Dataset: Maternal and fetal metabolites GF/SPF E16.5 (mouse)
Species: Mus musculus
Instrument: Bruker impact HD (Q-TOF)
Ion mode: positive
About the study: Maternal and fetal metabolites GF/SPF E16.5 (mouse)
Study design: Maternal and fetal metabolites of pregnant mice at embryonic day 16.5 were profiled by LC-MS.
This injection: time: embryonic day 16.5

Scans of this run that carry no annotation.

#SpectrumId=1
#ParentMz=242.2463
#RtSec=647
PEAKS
115.1536 <516>
151.9824 <399>
169.9878 <493>
200.9521 <446>
201.9949 <681>
220.8859 <634>
230.8742 <869>
242.2446 <10000>

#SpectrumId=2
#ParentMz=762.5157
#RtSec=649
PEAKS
124.9987 <287>
184.0720 <10000>
185.0741 <577>
203.1782 <247>
339.2884 <776>
577.5209 <1512>
578.5143 <395>
599.5064 <208>
621.4764 <225>
623.4991 <333>
625.5192 <2556>
626.5237 <717>
719.4780 <202>
758.5567 <378>
759.5675 <549>
760.5872 <2437>
762.5060 <1089>

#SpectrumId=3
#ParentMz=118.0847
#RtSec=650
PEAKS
74.9370 <857>
118.0851 <10000>

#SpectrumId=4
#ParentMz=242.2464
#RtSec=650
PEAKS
83.0823 <330>
84.0793 <252>
93.0544 <252>
109.0999 <340>
142.0792 <282>
155.1646 <223>
178.9593 <233>
184.1116 <204>
196.9033 <272>
200.9710 <262>
215.0422 <155>
215.1696 <252>
216.1252 <233>
224.2432 <194>
226.1828 <204>
228.9082 <398>
242.2465 <10000>

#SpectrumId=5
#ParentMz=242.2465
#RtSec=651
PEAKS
81.0676 <231>
84.0782 <276>
123.1145 <261>
145.0627 <179>
161.9874 <157>
178.9527 <187>
182.0789 <209>
203.0057 <239>
224.0544 <231>
225.2390 <164>
242.2463 <10000>

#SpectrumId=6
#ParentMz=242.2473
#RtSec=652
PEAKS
83.0839 <1122>
85.0985 <383>
86.1006 <587>
181.1155 <434>
210.8804 <714>
220.8710 <510>
224.2348 <485>
226.9337 <561>
242.2469 <10000>

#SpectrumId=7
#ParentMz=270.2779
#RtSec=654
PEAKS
74.9702 <501>
85.0988 <501>
139.0514 <351>
186.9796 <367>
222.1504 <518>
227.0852 <551>
247.9535 <334>
253.1130 <401>
267.9593 <200>
270.2784 <10000>

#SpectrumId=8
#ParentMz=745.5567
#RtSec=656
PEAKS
81.0689 <598>
83.0835 <438>
91.0547 <328>
95.0838 <383>
97.0642 <324>
121.0990 <383>
124.9994 <853>
133.0977 <470>
159.1185 <319>
173.1288 <338>
184.0723 <10000>
185.0761 <730>
265.2543 <547>
266.2809 <703>
267.2681 <319>
279.2678 <1533>
308.2908 <360>
313.2769 <333>
339.2880 <538>
364.2602 <2500>
365.2593 <575>
385.2705 <6128>
386.2785 <1232>
508.2817 <616>
575.4973 <338>
577.5098 <725>
600.5074 <1218>
601.5162 <671>
603.5344 <6299>
604.5391 <2413>
605.5454 <1707>
607.5054 <1707>
608.5061 <762>
742.5315 <944>
743.5483 <324>
745.5586 <2195>

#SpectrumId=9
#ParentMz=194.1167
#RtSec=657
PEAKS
121.0991 <875>
133.0607 <583>
134.0638 <769>
135.0423 <5649>
168.0728 <504>
194.1153 <10000>

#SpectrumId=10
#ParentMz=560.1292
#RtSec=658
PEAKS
98.1050 <386>
111.0436 <482>
167.0518 <413>
175.0184 <647>
207.0344 <578>
223.0634 <703>
224.0655 <413>
225.0599 <647>
226.0463 <716>
228.0453 <537>
258.0046 <399>
267.9909 <455>
271.9931 <455>
282.0540 <730>
283.0476 <813>
289.9873 <441>
291.1860 <523>
300.0630 <826>
301.0749 <744>
302.0557 <441>
310.7034 <386>
354.7246 <510>
357.0674 <1005>
358.0660 <951>
372.1038 <1129>
373.0948 <881>
374.0958 <578>
375.0923 <496>
393.7526 <413>
439.3506 <399>
449.1092 <413>
476.3217 <399>
490.7256 <564>
540.2393 <372>
558.1412 <455>
560.1329 <10000>

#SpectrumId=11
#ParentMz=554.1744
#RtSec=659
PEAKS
75.0399 <361>
190.9998 <466>
207.0298 <2203>
208.0300 <444>
209.0078 <338>
223.0620 <4187>
224.0589 <1045>
225.0432 <1954>
226.0447 <759>
227.0364 <353>
241.0705 <361>
265.0199 <850>
266.9990 <2053>
267.9973 <384>
268.9742 <428>
268.9940 <444>
281.0509 <1376>
282.0533 <775>
285.0074 <1699>
286.0190 <534>
287.0027 <406>
297.0808 <1790>
299.0603 <3157>
300.0619 <1241>
301.0613 <338>
355.0699 <5664>
356.0664 <1685>
357.0673 <804>
358.0733 <459>
371.1007 <10000>
372.1014 <3467>
373.0995 <1564>
374.0881 <331>
527.9875 <384>
537.9904 <504>
540.4958 <602>

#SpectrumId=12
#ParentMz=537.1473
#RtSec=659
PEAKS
97.0997 <1061>
207.0283 <964>
223.0259 <964>
223.0636 <2412>
225.0412 <1897>
266.9956 <2316>
268.0327 <1061>
271.9735 <868>
281.0568 <1350>
282.2770 <1832>
283.0235 <1447>
285.0075 <3699>
292.0035 <1125>
298.0908 <933>
299.0584 <1769>
317.9035 <1125>
355.0599 <3184>
356.0838 <1061>
359.0287 <1190>
362.2499 <1093>
371.1023 <10000>
372.0695 <1287>
372.1041 <1190>
372.7725 <964>
373.0969 <1704>
381.7721 <900>
400.7760 <964>
411.4900 <1769>
413.2697 <1447>
421.2370 <900>
438.6944 <1029>
445.1293 <933>
526.8908 <964>
527.8986 <900>
535.3311 <1832>
535.3823 <997>

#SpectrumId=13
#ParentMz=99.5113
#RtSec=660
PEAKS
88.0017 <4194>
88.5102 <847>
90.5053 <1250>
93.0001 <1735>
97.0077 <3428>
99.5114 <10000>

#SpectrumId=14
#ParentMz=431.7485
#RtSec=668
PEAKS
78.0423 <1902>
86.0967 <4294>
109.0992 <3130>
136.9350 <2025>
154.9581 <2393>
154.9935 <1963>
169.0126 <2208>
177.1648 <2576>
184.0715 <10000>
184.9859 <2515>
200.9935 <1841>
209.0403 <1963>
215.9587 <2208>
219.0182 <1963>
225.0561 <1902>
229.0124 <2025>
235.0210 <1902>
240.0449 <1902>
242.9057 <1779>
265.2597 <2025>
270.0240 <1841>
275.0073 <1779>
279.0721 <1841>
287.8067 <2086>
290.0385 <1779>
299.1730 <1902>
339.2294 <1718>
355.3488 <1841>
363.1722 <2944>
382.1703 <1841>
385.0522 <1779>
387.1709 <1779>
387.7547 <2208>
396.7025 <1902>
417.2467 <2208>
429.7907 <2086>

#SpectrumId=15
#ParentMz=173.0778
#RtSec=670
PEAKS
126.9699 <578>
130.0629 <603>
133.9284 <553>
153.9551 <1005>
173.0777 <10000>

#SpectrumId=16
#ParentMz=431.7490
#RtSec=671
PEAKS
86.0948 <4399>
105.0680 <2114>
124.9969 <3772>
145.0449 <1714>
151.0109 <1886>
163.0132 <1771>
163.9944 <1886>
166.0629 <1714>
168.9981 <2971>
184.0708 <10000>
184.8855 <1658>
191.0007 <2515>
193.0412 <2172>
197.0491 <1829>
200.0059 <2856>
209.0811 <1600>
214.0053 <1886>
216.9804 <2172>
220.0223 <1714>
227.0161 <1714>
228.0559 <2057>
235.0251 <1658>
235.9707 <2515>
243.0497 <2285>
274.1002 <2114>
311.0872 <1771>
341.1675 <1829>
371.1372 <1658>
382.1761 <3542>
383.1638 <3486>
385.1610 <3428>
389.6962 <2229>
395.1689 <1886>
413.3195 <1943>
419.2546 <3201>
430.2333 <2229>

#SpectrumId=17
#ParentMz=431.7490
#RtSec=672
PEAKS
86.0926 <3140>
91.0547 <3489>
102.0900 <3140>
107.0798 <3022>
145.1095 <3022>
163.0149 <10000>
164.0107 <3257>
164.9955 <4768>
166.0095 <3257>
166.0715 <4534>
167.0006 <3489>
172.0022 <3257>
181.0230 <7905>
183.0082 <4419>
184.0725 <7559>
189.0109 <3838>
198.9961 <6978>
205.0503 <3140>
213.0147 <4419>
215.0019 <3721>
229.0015 <4534>
229.0343 <3604>
236.0901 <4883>
251.0386 <6396>
264.2831 <3140>
272.0073 <3022>
272.1585 <4070>
278.0558 <3372>
321.0901 <3022>
331.1695 <3604>
350.8145 <4534>
361.0779 <3022>
383.1764 <4651>
385.1411 <4187>
397.2550 <3372>
403.2352 <3257>

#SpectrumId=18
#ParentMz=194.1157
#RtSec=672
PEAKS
97.1019 <871>
110.0587 <901>
135.0428 <2283>
155.9652 <931>
194.1171 <10000>

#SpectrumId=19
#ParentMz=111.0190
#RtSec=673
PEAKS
75.9676 <1250>
77.9967 <1312>
78.9971 <6562>
88.0032 <9751>
88.1024 <1250>
91.0047 <2188>
93.0013 <2063>
97.0081 <4937>
97.9992 <3875>
99.0123 <3125>
100.0116 <9062>
101.0090 <4062>
106.0134 <10000>
109.0154 <4688>
111.0175 <3562>

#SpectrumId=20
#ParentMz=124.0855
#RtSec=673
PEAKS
115.9626 <340>
116.9752 <298>
124.0846 <10000>

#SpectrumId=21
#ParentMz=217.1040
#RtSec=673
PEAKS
133.9254 <1969>
135.9271 <615>
148.0844 <739>
176.9318 <707>
192.9681 <954>
195.0605 <923>
217.1037 <10000>

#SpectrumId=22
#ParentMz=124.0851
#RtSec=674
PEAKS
115.9629 <1011>
116.9684 <963>
124.0856 <10000>

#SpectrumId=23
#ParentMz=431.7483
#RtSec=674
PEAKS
86.0963 <2930>
125.0001 <3738>
140.1059 <3232>
143.0827 <3435>
151.9654 <2827>
155.0005 <4949>
157.0181 <4749>
163.0157 <6968>
169.0226 <4343>
179.0134 <4646>
181.0082 <3940>
183.0341 <3030>
184.0733 <10000>
185.0851 <3738>
186.9792 <2627>
189.0115 <5151>
192.0077 <4141>
200.9895 <3030>
203.0140 <5454>
213.0072 <4041>
214.0223 <3030>
217.0281 <3030>
220.0498 <2627>
229.0311 <2627>
231.0188 <3232>
233.0628 <3232>
239.0258 <2627>
253.0236 <3940>
317.0527 <2727>
323.2405 <3435>
378.2547 <3535>
382.1630 <3435>
383.1820 <3333>
385.1654 <3940>
402.7552 <2727>
419.2614 <4546>

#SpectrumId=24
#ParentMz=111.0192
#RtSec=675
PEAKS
78.9994 <1621>
79.0150 <1621>
83.9964 <2974>
88.0035 <9678>
91.0081 <1676>
92.0448 <1298>
94.0270 <1351>
97.0057 <6162>
97.9974 <6055>
98.9703 <2217>
100.0126 <10000>
101.0101 <1351>
106.0137 <1838>
106.0998 <757>
109.0121 <2542>

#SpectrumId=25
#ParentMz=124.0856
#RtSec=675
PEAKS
77.9144 <289>
83.0598 <301>
96.9031 <217>
116.9678 <1060>
124.0863 <10000>

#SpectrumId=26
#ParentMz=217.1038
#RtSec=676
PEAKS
116.1072 <1103>
133.9301 <1030>
193.9586 <662>
198.1275 <735>
201.1189 <809>
203.8922 <441>
217.1030 <10000>

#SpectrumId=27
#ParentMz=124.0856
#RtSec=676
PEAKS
115.9614 <396>
116.9690 <325>
124.0854 <10000>

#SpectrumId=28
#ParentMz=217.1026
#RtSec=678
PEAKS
133.9267 <3457>
135.9258 <706>
153.9303 <520>
159.0798 <1115>
174.9587 <1785>
175.1073 <1821>
200.9633 <1115>
215.0660 <669>
217.1039 <10000>

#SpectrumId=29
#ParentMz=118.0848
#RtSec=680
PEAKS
116.9724 <1340>
117.9540 <1147>
117.9758 <468>
118.0840 <10000>

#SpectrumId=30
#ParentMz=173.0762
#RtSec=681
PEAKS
90.9761 <1007>
130.9314 <764>
145.9503 <451>
169.9468 <798>
173.0758 <10000>

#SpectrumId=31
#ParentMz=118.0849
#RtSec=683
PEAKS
76.9317 <457>
104.9388 <457>
118.0826 <10000>

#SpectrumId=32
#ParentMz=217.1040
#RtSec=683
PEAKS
135.9246 <898>
137.1074 <1523>
174.9582 <1992>
176.9546 <1211>
192.9632 <742>
194.9615 <703>
217.1028 <10000>

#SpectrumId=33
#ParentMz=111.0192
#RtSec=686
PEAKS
78.9968 <1787>
83.9979 <881>
88.0036 <10000>
91.0552 <337>
94.0441 <674>
97.0087 <7334>
100.0120 <3757>
102.9569 <570>
106.0135 <829>
109.0174 <3264>
111.0188 <1373>

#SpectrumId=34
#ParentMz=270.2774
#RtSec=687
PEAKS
163.0946 <551>
226.2158 <826>
227.1118 <386>
228.2374 <579>
270.2750 <10000>

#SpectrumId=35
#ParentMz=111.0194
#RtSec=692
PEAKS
78.9981 <10000>
83.9974 <4861>
88.0021 <3271>
94.0619 <2524>
97.0078 <6167>
98.0024 <3271>
100.0115 <8877>
101.0078 <2991>
107.0128 <3271>

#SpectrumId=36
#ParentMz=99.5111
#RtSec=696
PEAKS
78.9974 <1349>
79.0251 <1349>
88.0054 <10000>
88.9998 <3035>
97.0077 <6743>

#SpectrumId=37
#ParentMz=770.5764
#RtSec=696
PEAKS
95.0822 <202>
124.9987 <255>
131.0871 <287>
159.1159 <223>
184.0249 <234>
184.0724 <10000>
185.0746 <1068>
195.0008 <319>
201.1605 <234>
339.2856 <282>
385.2742 <590>
390.2734 <361>
601.5198 <367>
625.5200 <1727>
626.5225 <1031>
627.5250 <404>
629.5519 <500>
630.5544 <436>
633.5600 <228>
686.4640 <207>
713.4653 <202>
757.5750 <202>
766.5739 <361>
767.4869 <228>
767.5414 <1398>
768.4905 <308>
768.5826 <919>
770.5683 <2800>

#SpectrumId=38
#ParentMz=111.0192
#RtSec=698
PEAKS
78.9969 <1168>
83.9970 <688>
88.0041 <10000>
89.0040 <718>
91.0055 <2125>
97.0100 <3442>
97.9991 <988>
100.0126 <3025>
101.8869 <569>
106.0120 <2664>
107.0209 <359>

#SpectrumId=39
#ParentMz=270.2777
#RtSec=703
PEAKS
84.0795 <678>
124.0860 <1666>
129.1236 <621>
148.0792 <649>
149.0753 <791>
160.0048 <593>
201.0766 <508>
220.0081 <508>
228.1177 <649>
241.0952 <452>
270.2755 <10000>

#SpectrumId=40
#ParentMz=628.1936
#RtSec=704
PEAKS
91.0542 <421>
123.0770 <404>
149.0439 <610>
208.0313 <550>
223.0618 <4041>
224.0589 <550>
225.0435 <2527>
227.0450 <507>
239.0944 <413>
265.0245 <361>
266.9980 <1935>
267.9990 <1066>
281.0512 <2649>
282.0599 <318>
283.0453 <439>
285.0109 <1350>
286.0079 <378>
287.0121 <430>
297.0844 <1144>
299.0598 <2847>
300.0605 <1599>
341.0167 <1126>
355.0667 <5933>
356.0699 <1109>
357.0629 <1307>
359.0281 <1290>
360.0204 <327>
371.1011 <10000>
372.1022 <2598>
373.0954 <1109>
389.1077 <396>
415.0482 <344>
429.0909 <593>
445.1161 <1995>
446.1222 <705>
447.1142 <413>
